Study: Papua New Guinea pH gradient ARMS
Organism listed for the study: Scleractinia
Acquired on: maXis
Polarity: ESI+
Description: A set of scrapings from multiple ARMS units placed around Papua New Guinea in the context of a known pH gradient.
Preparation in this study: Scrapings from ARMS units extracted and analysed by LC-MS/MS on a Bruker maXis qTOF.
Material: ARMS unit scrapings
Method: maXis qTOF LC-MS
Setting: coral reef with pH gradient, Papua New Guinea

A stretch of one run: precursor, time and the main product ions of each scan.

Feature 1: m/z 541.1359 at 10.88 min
129.986 26
135.004 31
158.963 30
159.109 23
177.165 20
200.948 100
201.958 24
202.136 18
221.165 11
223.837 9
226.952 40
266.963 8
282.278 15
283.047 12
288.755 18
296.952 14
307.944 10
310.924 16
326.129 18
340.153 23
380.259 12
424.874 17
427.129 18
454.041 12
482.391 11
485.474 14
495.182 12
502.490 12
522.543 14
525.408 10
535.465 15
538.606 18
539.331 14
539.377 10
539.442 22
539.604 31

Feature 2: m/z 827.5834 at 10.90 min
158.962 36
159.032 23
164.142 22
200.948 22
216.924 20
217.109 26
225.900 28
226.949 100
243.930 19
294.932 33
323.139 26
354.924 25
363.926 23
404.905 20
420.886 38
421.048 20
422.887 22
430.920 27
447.910 23
466.226 23
490.050 20
490.086 23
498.883 21
499.889 21
540.895 23
549.339 23
557.889 20
560.473 23
574.172 24
606.938 25
614.525 20
735.679 21
746.455 21
749.596 22
763.610 21
770.892 25

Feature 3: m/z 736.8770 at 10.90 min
158.965 13
226.867 18
226.950 100
230.143 19
237.149 13
263.211 16
294.940 14
306.191 19
306.926 15
326.867 13
362.932 42
395.277 13
398.906 16
419.913 12
430.913 42
446.893 18
465.238 15
472.897 13
479.346 14
481.375 13
494.565 13
498.912 22
535.213 15
537.430 12
566.900 21
575.556 20
599.838 12
602.502 14
634.875 34
666.556 12
671.539 13
672.607 12
702.865 28
703.906 14
734.665 15
734.702 13

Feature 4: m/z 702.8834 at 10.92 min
90.977 3
158.966 13
159.961 6
226.950 100
227.953 5
265.964 3
294.938 18
362.925 31
430.913 14
450.988 3
498.898 5
638.464 3

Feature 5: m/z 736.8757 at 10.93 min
158.961 28
216.921 13
226.950 100
227.953 12
237.133 13
237.255 10
277.161 10
294.945 16
307.190 18
308.933 12
310.927 10
362.925 23
364.935 9
378.112 11
381.288 10
392.180 12
422.886 10
430.915 39
431.921 10
437.190 10
462.861 11
469.198 14
493.354 12
494.567 16
498.898 33
499.958 10
566.897 21
573.164 13
595.879 11
623.027 11
634.882 39
667.550 10
669.562 10
672.560 9
693.571 10
702.866 14

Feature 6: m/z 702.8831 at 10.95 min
158.961 10
226.950 100
228.952 4
294.936 16
295.941 3
362.925 26
363.929 4
419.270 3
430.911 12
498.875 5

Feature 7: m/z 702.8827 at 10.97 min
158.964 12
165.088 3
218.915 3
226.176 3
226.949 100
227.947 6
232.090 4
294.937 14
362.925 27
362.976 4
363.923 4
423.122 4
424.896 4
430.914 13
468.877 3
566.934 4
636.460 3
673.552 4
699.465 3

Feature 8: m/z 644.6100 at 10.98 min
129.983 35
136.111 34
145.102 40
146.104 28
158.963 33
176.970 43
197.980 35
200.943 40
211.143 28
226.949 100
227.949 37
242.932 59
294.945 36
302.204 38
315.141 40
336.925 28
337.210 47
355.153 32
362.935 37
367.902 28
430.902 33
447.902 34
462.127 34
470.357 31
507.312 28
514.889 34
575.504 37
576.464 43
577.497 39
578.449 28
579.402 29
581.243 36
624.452 27
629.505 43
642.539 33
642.581 54

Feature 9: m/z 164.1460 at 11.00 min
106.063 13
107.070 9
108.075 13
109.855 3
117.071 8
118.078 10
119.073 19
120.077 20
121.097 9
133.086 9
134.096 89
134.146 6
135.102 100
136.109 19
137.001 5
146.097 15
147.046 6
148.110 13
149.119 18

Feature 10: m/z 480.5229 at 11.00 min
145.098 5
158.964 10
189.012 5
195.096 6
200.954 5
209.121 3
226.947 4
227.274 2
242.284 4
254.285 6
256.257 18
257.271 3
265.962 4
284.290 6
321.155 6
363.162 3
366.229 3
409.346 4
413.316 6
449.007 7
476.677 3
477.372 3
478.893 3
480.516 100

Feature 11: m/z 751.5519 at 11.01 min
158.974 32
166.090 28
174.931 30
184.068 32
216.915 30
221.977 40
226.949 81
242.927 28
336.938 32
352.900 34
362.924 38
366.916 34
434.892 28
446.877 30
462.875 36
475.332 29
479.315 28
494.568 32
516.523 29
540.899 28
545.352 29
548.451 31
549.305 31
582.907 29
614.522 50
617.523 100
619.521 29
620.994 32
644.588 28
650.452 29
660.316 29
684.612 31
685.571 31
709.376 50
712.371 28
747.655 35

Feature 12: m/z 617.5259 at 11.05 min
106.949 34
136.114 43
191.136 43
216.921 32
226.952 92
243.937 36
258.902 33
265.961 69
275.198 44
281.190 32
298.911 34
313.266 34
315.056 60
327.277 39
333.067 35
335.275 40
348.991 35
361.262 38
362.943 43
366.173 46
366.246 34
373.276 34
378.253 33
393.302 36
401.924 33
405.264 45
411.372 33
413.150 48
440.356 39
521.203 37
521.235 88
522.238 58
575.365 41
614.514 100
614.592 46
615.512 81

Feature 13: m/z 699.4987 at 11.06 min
90.977 4
106.953 4
136.111 5
158.963 20
195.052 4
200.945 5
226.950 100
240.242 4
266.242 5
289.906 4
292.964 4
294.937 10
311.300 4
362.249 4
362.924 35
393.293 4
398.234 4
401.262 5
422.277 5
430.914 9
436.351 4
465.203 5
498.892 6
502.892 4
503.512 4
613.440 28
614.453 4
629.209 4
634.422 5
638.464 5
653.405 4
664.953 6
696.623 5
696.706 4
697.546 5
697.841 5

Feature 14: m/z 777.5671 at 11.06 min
150.121 28
226.949 100
228.951 38
237.103 32
243.936 26
265.963 28
294.939 44
301.075 26
326.014 36
329.022 32
336.920 26
352.896 29
362.936 30
371.202 30
372.868 26
379.934 28
405.359 26
439.162 29
439.349 33
440.940 36
472.901 27
494.556 32
497.321 38
514.892 28
515.891 49
520.589 38
521.330 33
551.458 32
574.844 28
575.347 50
576.315 35
636.851 35
643.497 34
692.111 28
719.899 29
775.634 26

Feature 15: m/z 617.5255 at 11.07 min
129.959 63
133.981 59
136.111 63
137.118 60
145.101 51
158.969 45
174.939 55
209.157 44
226.946 60
249.152 36
265.959 49
287.242 53
313.268 87
315.050 47
317.202 47
335.260 44
336.920 39
338.288 50
340.295 67
343.155 39
347.015 52
361.279 100
393.258 51
401.219 39
413.336 81
415.357 48
488.043 37
541.279 39
549.418 48
550.533 39
551.388 51
563.898 53
614.509 64
615.467 44
615.508 59
615.604 40

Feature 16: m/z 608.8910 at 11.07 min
158.967 21
200.949 100
202.955 14
225.260 13
226.951 64
237.143 18
265.965 55
266.960 18
268.959 20
270.981 19
290.126 14
294.931 21
310.903 14
336.924 64
336.968 15
337.926 13
339.955 15
351.206 17
364.935 14
401.942 25
402.943 18
404.918 41
406.942 18
433.334 17
441.939 14
446.924 22
451.120 22
472.908 16
491.434 15
541.441 19
567.410 15
606.229 19
606.388 17
606.434 16
606.514 15
607.328 15

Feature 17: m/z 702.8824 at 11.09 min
142.825 3
158.963 14
226.950 100
227.953 4
228.961 3
294.938 10
295.939 5
362.924 35
363.932 4
430.917 9
613.444 4
638.472 4
699.480 23
700.485 27

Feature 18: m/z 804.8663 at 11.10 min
150.132 14
158.965 16
226.949 100
265.975 21
294.931 34
326.157 13
336.927 15
362.926 19
393.320 16
404.041 13
430.914 46
430.943 42
494.553 13
495.567 14
498.898 24
499.949 16
530.869 14
532.850 13
566.894 25
600.889 15
618.510 12
634.871 18
666.555 16
666.836 31
671.562 13
702.837 25
702.877 22
704.896 13
734.527 16
735.540 13
739.384 13
771.873 18
801.651 12
802.467 21
802.554 16
802.651 15

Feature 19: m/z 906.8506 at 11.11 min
107.968 7
158.962 20
226.948 53
243.941 7
294.938 20
306.992 10
362.922 76
363.931 8
397.182 7
406.959 8
427.264 8
430.652 7
430.914 100
431.914 13
432.923 9
446.902 9
466.246 7
475.297 7
494.568 9
498.903 77
498.953 11
499.903 10
500.907 8
566.885 41
627.312 9
634.871 8
635.883 9
643.597 7
702.863 16
706.869 9
708.484 10
770.859 11
777.529 7
836.521 7
838.846 13
876.132 8

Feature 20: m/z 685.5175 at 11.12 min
198.951 13
226.946 36
228.955 15
259.107 16
294.940 16
324.334 14
327.233 15
336.925 18
372.087 13
397.170 15
401.936 20
404.914 13
425.140 16
430.904 15
434.892 19
469.932 13
498.886 28
502.864 17
516.894 20
550.406 16
572.431 13
606.900 15
608.877 16
614.513 19
616.573 16
617.514 100
617.670 13
618.303 18
618.513 80
618.574 17
619.500 15
619.532 14
642.275 14
665.681 19
683.009 15
683.558 17

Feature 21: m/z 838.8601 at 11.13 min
150.125 6
158.964 26
217.079 6
226.950 68
237.112 6
255.188 6
275.171 7
276.937 5
294.938 20
295.931 5
349.950 6
354.893 6
362.928 100
363.934 8
415.840 6
420.887 6
430.916 91
431.915 23
437.141 7
460.027 6
498.902 43
500.987 5
510.462 7
529.316 6
533.367 7
566.887 39
566.959 8
634.885 7
635.369 7
636.880 6
694.825 6
702.860 12
702.917 5
770.834 6
828.798 5
838.860 6

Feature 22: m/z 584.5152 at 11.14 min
90.975 13
107.964 14
135.077 16
140.827 15
146.102 16
149.129 15
153.073 13
158.963 48
165.125 16
187.145 13
188.127 20
200.955 13
201.167 15
203.176 18
214.163 13
226.951 100
229.150 12
242.849 11
242.920 12
243.938 43
265.972 18
266.248 13
287.174 15
307.208 15
311.292 18
314.266 14
327.337 13
336.927 12
349.946 11
362.908 12
401.932 12
545.356 13
546.379 15
581.428 16
582.445 12
584.507 66

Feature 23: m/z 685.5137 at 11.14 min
121.104 15
150.126 18
158.971 14
200.986 19
226.950 44
237.142 14
275.154 14
314.295 12
325.216 13
336.926 14
343.232 15
346.181 15
347.872 14
352.897 14
362.912 22
362.940 16
393.297 13
397.360 20
439.140 14
444.239 14
465.911 18
530.851 14
608.814 12
608.902 12
615.576 13
616.548 22
616.582 15
617.515 100
618.283 14
618.517 57
619.541 13
622.944 13
647.501 14
655.966 12
683.394 21
683.562 34

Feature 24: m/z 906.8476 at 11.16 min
158.963 8
160.970 8
197.970 11
200.947 9
226.951 95
243.942 9
291.117 8
294.941 11
300.057 11
317.202 8
362.923 73
363.922 8
402.946 8
404.906 8
430.141 8
430.916 100
431.921 19
498.900 36
500.938 8
566.894 47
567.912 14
570.966 8
571.042 9
634.887 41
636.865 11
679.083 8
702.855 8
702.904 9
703.852 12
766.548 8
770.542 11
783.607 8
828.855 8
835.740 10
838.849 12
839.812 8

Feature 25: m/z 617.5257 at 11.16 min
136.106 61
150.125 67
158.965 100
159.964 46
161.934 61
165.125 69
200.952 71
207.172 55
208.941 58
209.102 54
210.125 53
216.927 64
217.109 53
223.153 53
226.949 84
230.922 58
259.065 60
265.960 87
267.975 47
279.232 49
294.932 49
313.276 89
313.332 69
322.254 85
339.284 48
340.285 48
354.874 44
361.272 57
362.930 53
378.910 42
379.926 44
547.422 48
556.446 51
560.491 61
615.516 43
615.580 47

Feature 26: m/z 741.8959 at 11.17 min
129.988 32
158.960 35
174.936 22
200.927 16
200.952 64
216.939 18
226.950 100
235.115 13
242.921 15
243.945 14
265.959 45
294.931 14
302.209 18
333.947 14
336.928 94
362.927 19
401.937 25
404.917 23
406.337 19
420.900 18
430.921 16
434.283 13
447.904 13
462.879 18
468.251 13
469.928 21
511.920 13
537.433 17
575.205 14
602.496 14
629.523 17
671.638 14
673.569 14
673.644 13
675.449 19
738.603 17

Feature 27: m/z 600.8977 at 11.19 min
109.123 7
131.012 9
145.121 9
147.140 9
150.153 8
155.091 8
158.992 16
159.992 8
161.160 7
165.152 8
169.075 8
177.154 9
177.198 9
213.197 9
226.990 100
228.995 17
230.969 7
236.214 7
258.999 7
294.993 20
319.250 9
336.990 9
362.984 41
366.252 8
397.149 7
430.991 33
431.994 9
433.083 8
456.402 8
499.001 9
502.970 18
509.496 8
558.937 7
566.992 8
598.458 8
598.646 8

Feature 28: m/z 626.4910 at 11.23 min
107.096 12
158.978 24
159.128 15
172.117 15
200.967 13
216.940 28
221.243 11
222.993 11
226.969 28
259.190 14
265.304 12
270.205 13
276.960 13
281.170 12
283.185 11
288.177 11
301.204 13
304.213 11
315.222 11
341.148 11
341.200 65
342.199 16
352.929 13
359.212 100
360.223 18
362.962 18
370.267 14
436.911 11
560.561 12
570.905 16
608.515 14
623.500 12
624.438 12
624.584 11
624.677 16
624.931 13

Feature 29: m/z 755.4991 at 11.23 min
150.140 14
158.975 10
226.969 38
242.939 11
252.087 10
265.975 12
311.955 14
335.248 14
344.365 12
352.927 11
366.924 9
366.958 14
409.306 10
412.966 9
421.360 10
430.951 20
432.906 10
447.942 13
469.963 9
472.945 26
484.248 10
498.948 18
551.490 11
556.047 13
568.273 12
575.618 12
605.952 10
617.530 9
685.697 16
686.510 10
687.555 100
688.560 38
689.571 14
752.592 10
753.488 11
753.600 10

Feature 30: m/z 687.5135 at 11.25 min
135.012 26
145.979 21
153.068 26
158.978 42
200.971 16
226.970 100
244.196 17
247.084 16
251.146 16
265.980 34
271.003 17
278.269 21
304.223 18
310.946 21
327.256 46
336.959 22
347.221 20
350.299 22
361.296 17
362.964 23
367.316 18
381.320 18
383.282 34
396.941 16
401.969 23
452.393 17
472.933 19
478.152 19
491.955 19
498.953 20
544.937 16
617.576 17
684.634 34
685.488 45
685.628 16
685.690 32

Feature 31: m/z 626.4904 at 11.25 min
158.974 27
160.978 15
165.157 19
203.119 17
216.939 39
218.941 29
226.968 86
228.971 15
231.084 16
259.181 17
265.988 16
273.101 19
281.169 17
282.177 15
285.094 16
285.125 20
285.312 22
294.198 21
294.960 15
302.996 18
341.204 33
354.930 14
359.134 22
359.211 100
360.208 39
361.200 17
487.454 17
547.435 16
560.517 15
560.561 14
565.581 17
608.519 24
609.532 17
624.417 15
624.554 19
624.671 18

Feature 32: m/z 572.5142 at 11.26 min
158.971 100
163.048 52
195.928 31
199.153 46
200.963 49
202.968 45
203.195 52
226.965 50
228.977 41
237.165 56
239.975 34
243.959 41
244.124 53
265.971 49
268.095 40
285.245 34
290.849 18
302.244 42
352.082 33
390.418 45
437.218 40
448.949 33
464.203 34
467.420 27
513.368 31
513.440 44
514.397 51
529.438 43
531.551 36
548.501 21
549.387 52
552.648 21
554.545 46
570.414 39
570.452 33
570.532 54

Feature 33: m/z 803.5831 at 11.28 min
159.005 29
201.002 18
202.010 12
227.009 100
240.964 13
250.159 11
263.220 12
266.024 11
279.215 14
295.012 13
305.058 17
363.021 34
379.008 12
380.027 14
392.014 12
431.025 18
432.028 20
451.409 14
495.469 11
499.027 44
503.012 14
541.052 11
548.462 13
567.027 27
568.040 12
571.009 13
609.015 13
627.026 12
635.048 23
636.045 12
665.704 12
734.884 11
737.877 13
800.858 11
801.772 12
801.891 12

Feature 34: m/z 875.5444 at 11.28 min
159.003 28
227.008 100
295.009 36
327.289 24
335.273 20
363.024 83
369.237 19
391.041 25
402.040 22
405.024 20
407.056 22
431.025 19
432.023 19
449.002 21
470.040 29
499.028 44
538.047 28
567.033 31
577.529 20
593.495 20
601.501 25
605.502 37
606.057 31
606.534 20
609.020 20
617.656 19
618.656 24
635.037 27
776.071 20
778.004 22
803.784 19
810.796 22
872.796 20
873.702 20
873.741 39
873.798 34

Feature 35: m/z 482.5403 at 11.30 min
130.020 55
145.157 48
159.005 67
165.129 70
201.006 100
216.131 54
227.001 70
230.985 36
231.140 58
297.177 40
324.282 67
347.146 48
399.021 44
417.329 48
453.455 52
480.668 51

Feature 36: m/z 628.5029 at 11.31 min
107.994 7
122.136 9
159.006 8
180.156 7
201.002 15
216.979 13
218.974 7
227.010 26
244.986 7
268.322 6
271.048 8
285.073 7
289.971 6
291.872 8
359.273 7
365.049 8
423.307 6
435.014 5
489.546 5
491.495 7
494.699 6
515.540 8
548.678 8
560.648 100
561.529 14
561.655 41
562.649 7
562.665 5
563.670 6
582.635 6
589.715 5
614.722 5
625.792 7
626.511 5
626.628 5
626.783 5

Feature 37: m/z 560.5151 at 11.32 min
90.985 35
129.998 36
150.141 41
154.877 34
157.996 30
158.976 39
200.971 43
216.952 45
218.940 58
219.112 47
226.973 100
230.949 26
257.958 24
273.925 40
284.178 24
285.176 24
298.945 37
311.313 39
328.877 29
336.946 29
339.299 33
352.927 30
354.122 40
415.183 45
420.924 24
433.206 27
471.057 25
479.357 31
491.428 36
542.546 27
557.528 29
558.135 27

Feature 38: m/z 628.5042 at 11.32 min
140.986 5
150.134 8
158.980 10
216.943 22
226.971 13
228.975 5
239.979 9
264.297 7
265.979 8
281.962 6
282.296 7
294.985 5
308.891 6
310.330 5
347.238 5
352.771 6
354.931 6
365.173 6
421.930 6
422.948 7
427.392 6
434.935 7
488.961 6
542.517 8
542.911 6
546.883 7
560.554 100
560.632 5
561.453 5
561.561 34
562.560 7
563.066 7
570.931 7
582.540 5
626.537 10
626.610 8

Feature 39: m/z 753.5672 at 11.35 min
158.962 71
200.950 39
226.952 100
227.951 33
256.962 33
265.963 37
270.147 26
336.925 27
352.894 36
353.168 26
362.924 51
391.169 27
422.200 34
430.924 46
447.893 31
461.050 30
461.340 33
469.942 36
472.297 29
472.880 31
504.344 27
526.012 33
556.861 41
566.877 42
603.431 29
646.445 29
668.860 31
682.562 32
682.598 33
684.526 29
709.391 33
709.520 31
735.599 31
745.515 27
750.556 31
750.599 29

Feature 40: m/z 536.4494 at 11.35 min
107.086 38
109.100 29
119.086 52
121.098 29
123.117 46
128.065 30
129.987 25
132.094 27
135.113 26
137.131 24
145.098 59
155.087 26
157.100 35
158.101 24
158.960 46
161.133 36
171.116 46
173.132 24
177.164 25
183.116 33
185.131 27
187.150 28
197.129 38
209.131 32
211.148 56
222.138 22
226.946 36
227.175 29
238.174 22
252.276 22
264.267 100
265.965 25
267.212 43
388.309 58
445.378 42
481.384 22
